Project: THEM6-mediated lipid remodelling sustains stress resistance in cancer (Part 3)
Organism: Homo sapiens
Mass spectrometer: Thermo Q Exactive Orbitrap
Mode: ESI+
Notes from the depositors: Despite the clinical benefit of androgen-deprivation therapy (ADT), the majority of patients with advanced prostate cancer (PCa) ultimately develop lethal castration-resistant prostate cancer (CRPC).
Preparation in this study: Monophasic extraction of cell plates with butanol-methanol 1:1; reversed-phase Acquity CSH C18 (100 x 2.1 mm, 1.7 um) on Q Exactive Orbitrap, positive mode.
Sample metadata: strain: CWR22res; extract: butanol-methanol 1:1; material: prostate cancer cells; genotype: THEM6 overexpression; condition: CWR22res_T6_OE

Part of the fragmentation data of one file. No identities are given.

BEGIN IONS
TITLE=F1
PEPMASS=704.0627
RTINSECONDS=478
184.0728 100
185.0763 9
END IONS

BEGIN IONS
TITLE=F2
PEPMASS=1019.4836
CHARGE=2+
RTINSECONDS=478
146.2429 10
187.2988 12
189.4578 11
265.8658 15
266.1967 13
307.5471 15
315.1201 14
384.6482 13
400.7418 15
403.3595 18
463.3518 18
725.5543 100
1180.9611 20
END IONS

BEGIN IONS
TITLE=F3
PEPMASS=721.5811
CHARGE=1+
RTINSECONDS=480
56.0610 3
64.0111 2
64.0968 3
65.9781 3
184.0727 100
568.2822 4
721.5824 4
END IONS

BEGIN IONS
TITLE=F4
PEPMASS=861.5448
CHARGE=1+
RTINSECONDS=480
60.0659 25
182.9310 27
313.2726 44
318.7260 32
360.7291 34
563.3979 35
569.0969 30
601.5177 100
662.3878 36
748.4501 34
792.3237 38
END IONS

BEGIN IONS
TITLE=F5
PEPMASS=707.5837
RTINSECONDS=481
184.0728 100
185.0763 16
END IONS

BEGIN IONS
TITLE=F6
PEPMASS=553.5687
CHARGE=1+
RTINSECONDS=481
50.9731 4
105.8588 5
252.2676 9
462.7337 5
516.4493 5
553.5656 100
END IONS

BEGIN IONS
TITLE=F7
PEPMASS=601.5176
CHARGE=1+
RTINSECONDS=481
53.6161 61
56.6368 68
58.1574 62
69.8285 62
81.0849 63
91.2919 100
102.6426 63
143.4925 73
146.7367 82
227.6213 73
264.9048 76
296.1279 81
END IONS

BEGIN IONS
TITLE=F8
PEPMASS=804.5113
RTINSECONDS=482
59.0047 3
76.8992 6
88.9537 6
91.9798 5
103.8966 5
137.0743 5
178.1281 6
184.0728 100
344.9999 6
499.8106 8
519.4183 6
649.2622 6
651.9673 6
706.5364 25
END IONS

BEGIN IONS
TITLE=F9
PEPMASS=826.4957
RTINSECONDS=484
189.8552 21
248.9507 21
309.7729 20
545.4532 42
616.9272 20
728.5227 100
END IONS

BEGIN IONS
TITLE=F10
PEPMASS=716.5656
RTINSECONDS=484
57.0253 6
61.9792 7
115.0426 8
166.1166 8
176.0838 9
180.0807 8
184.0728 100
264.2679 50
425.7715 10
441.4618 9
518.4897 29
536.5005 20
655.1684 8
END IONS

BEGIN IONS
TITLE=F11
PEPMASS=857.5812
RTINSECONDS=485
98.8782 7
173.9901 8
207.8948 9
226.0435 8
243.1322 8
464.3692 10
577.5138 10
578.5223 46
579.5220 46
580.5267 100
END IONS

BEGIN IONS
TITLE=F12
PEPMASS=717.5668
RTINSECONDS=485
58.0809 6
146.9816 13
184.0728 100
264.2673 28
265.2710 25
265.7489 8
367.0880 8
429.9505 9
519.4976 39
521.5135 12
537.5010 22
603.5618 9
END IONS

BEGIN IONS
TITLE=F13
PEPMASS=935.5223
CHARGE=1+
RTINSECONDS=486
99.9098 12
190.1516 11
474.9537 13
475.0494 14
565.7444 14
577.5208 100
596.6898 15
784.2155 13
785.5165 14
END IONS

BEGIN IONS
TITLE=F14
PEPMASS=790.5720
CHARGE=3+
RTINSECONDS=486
184.0728 100
242.5373 4
299.0614 6
355.0701 5
371.0998 7
397.6939 4
415.4520 5
429.0893 5
462.7914 5
616.9027 7
646.0737 6
709.7958 6
721.5336 6
790.5717 38
END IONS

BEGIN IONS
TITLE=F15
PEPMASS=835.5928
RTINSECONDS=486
63.9670 8
108.0073 9
184.0726 100
185.0758 40
186.0780 13
404.7955 13
END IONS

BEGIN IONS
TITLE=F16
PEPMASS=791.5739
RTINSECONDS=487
68.0664 5
82.9867 6
120.9849 7
144.9049 6
184.0727 100
185.0761 13
196.8385 8
201.8957 7
368.8284 7
373.2614 9
552.0413 8
END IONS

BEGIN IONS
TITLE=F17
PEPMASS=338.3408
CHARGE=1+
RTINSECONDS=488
142.9470 100
182.8849 18
223.1117 20
338.3410 46
END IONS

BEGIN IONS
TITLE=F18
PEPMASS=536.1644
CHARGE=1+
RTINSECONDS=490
167.0548 15
239.0943 10
281.0508 21
299.0605 100
415.0354 24
444.7726 7
503.1019 23
END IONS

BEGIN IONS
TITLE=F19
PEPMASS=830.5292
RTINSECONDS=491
110.9697 3
169.0683 3
184.0726 100
197.0224 3
226.1036 4
265.0792 4
288.1975 3
366.8057 4
473.3571 4
732.5511 26
END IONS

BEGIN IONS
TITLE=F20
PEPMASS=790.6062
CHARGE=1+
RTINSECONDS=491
184.0728 100
410.2584 5
524.1812 6
732.5475 13
746.4200 6
END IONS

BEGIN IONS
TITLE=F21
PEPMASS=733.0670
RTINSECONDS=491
184.0728 100
185.0762 10
END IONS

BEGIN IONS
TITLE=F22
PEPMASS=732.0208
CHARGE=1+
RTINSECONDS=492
184.0728 100
END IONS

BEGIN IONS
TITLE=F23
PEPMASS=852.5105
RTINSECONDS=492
100.0086 22
116.1303 24
118.1465 23
155.9050 22
216.8651 23
278.8811 26
571.4604 28
695.4575 50
754.5269 100
END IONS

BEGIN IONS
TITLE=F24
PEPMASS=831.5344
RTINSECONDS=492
109.9256 7
184.0726 100
185.0759 16
200.8907 8
265.1494 9
727.1913 11
733.5507 19
END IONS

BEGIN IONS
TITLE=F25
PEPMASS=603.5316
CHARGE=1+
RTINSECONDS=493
63.9482 50
85.9819 58
94.0504 51
99.0166 54
157.0577 56
158.0577 52
161.1202 61
508.1811 72
603.5319 100
END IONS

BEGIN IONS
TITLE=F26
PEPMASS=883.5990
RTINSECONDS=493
67.0150 14
141.9642 17
253.9234 17
515.2493 21
604.5336 36
605.0039 22
605.5377 59
606.5415 100
737.0193 19
785.4902 18
END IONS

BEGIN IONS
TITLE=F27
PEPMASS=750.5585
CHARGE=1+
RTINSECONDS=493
56.6178 5
62.6541 6
79.6351 6
107.1869 6
122.6785 6
123.3378 6
126.4525 6
144.5513 5
146.5498 6
184.0726 100
195.5025 6
280.5390 6
750.5565 14
END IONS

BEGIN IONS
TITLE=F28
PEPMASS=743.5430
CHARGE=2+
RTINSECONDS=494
112.1422 6
116.0723 5
146.9814 13
184.0728 100
213.8055 6
239.9162 6
543.7584 6
571.4644 9
695.4554 12
732.5475 29
754.5315 34
755.5173 13
1206.0582 7
END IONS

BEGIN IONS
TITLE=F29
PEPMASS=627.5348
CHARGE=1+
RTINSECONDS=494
268.1101 67
341.3457 68
370.0038 72
376.9191 65
492.1543 74
627.5295 100
END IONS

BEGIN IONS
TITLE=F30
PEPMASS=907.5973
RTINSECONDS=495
83.8986 12
145.0653 15
148.1511 14
302.1002 14
342.3073 25
343.3098 17
516.8754 17
628.5301 60
629.5348 51
630.5427 100
689.3264 17
END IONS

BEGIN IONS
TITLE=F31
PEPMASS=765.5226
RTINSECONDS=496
57.0702 7
87.0120 9
184.0730 74
193.8980 9
212.7839 8
214.1776 8
285.9246 10
547.7239 11
623.4941 11
624.4111 12
624.5045 100
700.9860 9
END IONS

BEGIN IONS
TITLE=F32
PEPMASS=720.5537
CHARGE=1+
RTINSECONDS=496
60.2808 3
63.3364 3
66.8723 4
67.3306 3
85.7075 3
106.4405 3
117.7527 3
139.9985 3
143.7172 4
184.0726 100
720.5488 5
END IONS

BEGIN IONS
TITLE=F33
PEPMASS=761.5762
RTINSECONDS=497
184.0727 100
185.0762 36
186.0771 24
187.0803 3
761.5751 12
END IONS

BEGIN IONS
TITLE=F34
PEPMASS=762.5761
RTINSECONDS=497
95.0851 3
184.0728 8
185.0764 2
186.0769 4
577.5170 100
END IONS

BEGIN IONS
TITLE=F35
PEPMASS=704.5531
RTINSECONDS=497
184.0727 100
185.0762 4
497.0151 2
704.5617 4
END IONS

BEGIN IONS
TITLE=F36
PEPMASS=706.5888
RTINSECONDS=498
184.0728 100
185.0764 4
END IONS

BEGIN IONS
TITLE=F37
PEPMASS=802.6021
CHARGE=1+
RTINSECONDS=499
75.0707 5
76.9193 7
85.9151 5
139.1721 6
166.9433 6
184.0729 100
217.9779 7
224.7882 6
230.2551 6
433.8120 6
441.9060 7
521.3384 6
648.2846 7
758.5683 11
END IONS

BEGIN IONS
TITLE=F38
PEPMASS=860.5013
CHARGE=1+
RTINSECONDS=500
64.8378 7
70.6792 6
76.4261 6
91.2918 8
102.0692 6
184.6049 8
281.7785 7
577.5172 100
END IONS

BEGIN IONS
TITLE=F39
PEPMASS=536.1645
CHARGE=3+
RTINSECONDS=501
149.0438 10
167.0549 6
239.0946 7
262.2522 99
280.2636 11
281.0505 14
299.0607 100
359.0283 9
415.0340 29
500.4804 12
503.1043 30
518.4918 72
519.1377 16
536.1631 9
END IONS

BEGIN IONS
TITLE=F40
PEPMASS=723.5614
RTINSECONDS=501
93.0695 7
142.0635 7
184.0726 100
185.0772 33
186.0778 24
194.8707 7
210.1362 8
359.2580 23
360.2633 23
365.2625 12
395.7599 8
492.5298 8
723.5535 30
END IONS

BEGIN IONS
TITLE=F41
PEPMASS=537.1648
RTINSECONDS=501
119.1481 14
130.0688 13
167.0544 31
193.8867 14
262.2509 95
263.2546 100
280.2638 18
299.0598 92
300.0614 85
309.2860 16
326.3915 14
416.0349 31
504.1005 17
519.4948 32
END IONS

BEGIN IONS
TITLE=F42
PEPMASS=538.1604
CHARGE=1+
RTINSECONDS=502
122.1481 23
145.1313 24
192.7811 26
263.2563 26
299.0616 100
301.0569 59
417.0331 54
505.1072 41
END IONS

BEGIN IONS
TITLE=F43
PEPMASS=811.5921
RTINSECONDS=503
98.9958 5
108.8748 5
184.0727 100
185.0761 26
186.0772 17
207.9979 15
322.0447 6
427.0070 7
431.6808 5
END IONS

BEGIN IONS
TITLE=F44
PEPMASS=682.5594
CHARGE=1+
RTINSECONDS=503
115.8362 34
217.2447 35
264.2684 100
344.3061 36
362.4221 44
410.6523 42
669.3530 40
END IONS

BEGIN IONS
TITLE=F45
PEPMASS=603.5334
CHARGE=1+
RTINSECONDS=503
59.0642 75
59.9840 78
108.1316 100
169.0253 90
411.1280 95
END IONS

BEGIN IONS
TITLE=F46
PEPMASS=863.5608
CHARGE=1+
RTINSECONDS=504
69.0903 26
128.9918 34
130.0880 33
340.3648 30
345.8917 31
370.7295 30
492.8253 37
603.5320 100
END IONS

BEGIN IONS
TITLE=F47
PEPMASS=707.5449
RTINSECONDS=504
184.0727 100
185.0761 27
186.0770 12
END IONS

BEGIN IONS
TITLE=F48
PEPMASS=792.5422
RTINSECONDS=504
113.8594 2
127.9962 2
174.0069 2
184.0727 100
185.0764 15
186.0770 6
205.1900 2
550.3311 3
651.5205 8
END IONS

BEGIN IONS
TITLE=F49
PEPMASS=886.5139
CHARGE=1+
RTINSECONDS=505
81.9779 16
189.8939 19
236.7551 24
283.0175 30
603.5287 100
739.3458 23
880.0365 23
END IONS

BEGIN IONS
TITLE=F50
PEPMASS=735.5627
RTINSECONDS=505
66.9141 4
69.9145 5
107.9062 5
123.0765 5
146.9770 5
184.0727 100
185.0759 34
186.0774 30
276.7007 6
679.2758 6
713.2336 7
735.5574 12
END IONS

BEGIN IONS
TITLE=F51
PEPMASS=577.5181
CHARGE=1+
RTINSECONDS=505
119.0620 71
147.9312 74
165.0953 69
166.1462 74
262.0653 71
284.3460 86
294.6900 80
308.3025 100
END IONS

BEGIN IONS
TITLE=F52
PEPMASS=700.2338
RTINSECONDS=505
69.0166 2
223.0633 4
252.2673 6
264.2676 100
282.2781 7
299.0597 4
355.0682 10
359.0271 5
490.4979 4
494.2409 3
502.4955 15
520.5060 34
590.1171 3
682.5568 25
END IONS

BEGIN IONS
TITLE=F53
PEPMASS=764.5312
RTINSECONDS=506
76.9529 4
97.0203 3
106.1081 4
184.0727 100
338.9230 5
430.7300 4
513.9512 6
552.7684 5
578.5188 12
579.5270 31
631.1913 5
632.3687 5
671.9958 5
END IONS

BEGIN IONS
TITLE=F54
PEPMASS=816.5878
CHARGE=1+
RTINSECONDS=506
184.0728 100
227.7532 4
527.4639 4
814.3891 4
END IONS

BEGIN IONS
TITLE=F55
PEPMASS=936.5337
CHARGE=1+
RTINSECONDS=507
95.6420 19
116.8096 19
175.7510 20
653.5506 100
END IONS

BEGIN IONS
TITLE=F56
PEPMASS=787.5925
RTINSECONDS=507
165.9735 9
171.1648 8
184.0728 100
185.0764 35
186.0775 17
463.0844 9
666.0661 10
END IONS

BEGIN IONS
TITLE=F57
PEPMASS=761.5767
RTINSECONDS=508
86.0963 2
183.1282 2
184.0727 100
185.0761 32
186.0772 24
187.0810 4
211.9008 2
260.9265 2
301.3194 2
761.5694 9
END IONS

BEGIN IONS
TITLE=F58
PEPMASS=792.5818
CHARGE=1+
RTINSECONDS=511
81.9729 4
184.0729 100
261.3035 5
384.8077 7
434.8680 5
570.5811 7
603.5320 22
792.5798 9
END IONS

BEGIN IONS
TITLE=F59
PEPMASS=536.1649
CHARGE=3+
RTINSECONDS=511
262.2530 36
299.0587 100
415.0346 24
451.1638 23
503.1071 57
518.4960 26
519.1354 42
712.1122 23
738.9662 23
803.5586 23
843.9749 25
898.1805 28
902.7126 25
1228.4636 27
END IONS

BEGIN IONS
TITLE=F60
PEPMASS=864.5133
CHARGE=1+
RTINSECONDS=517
61.0434 19
129.8737 19
343.9981 28
468.2415 22
625.5132 100
826.2844 24
END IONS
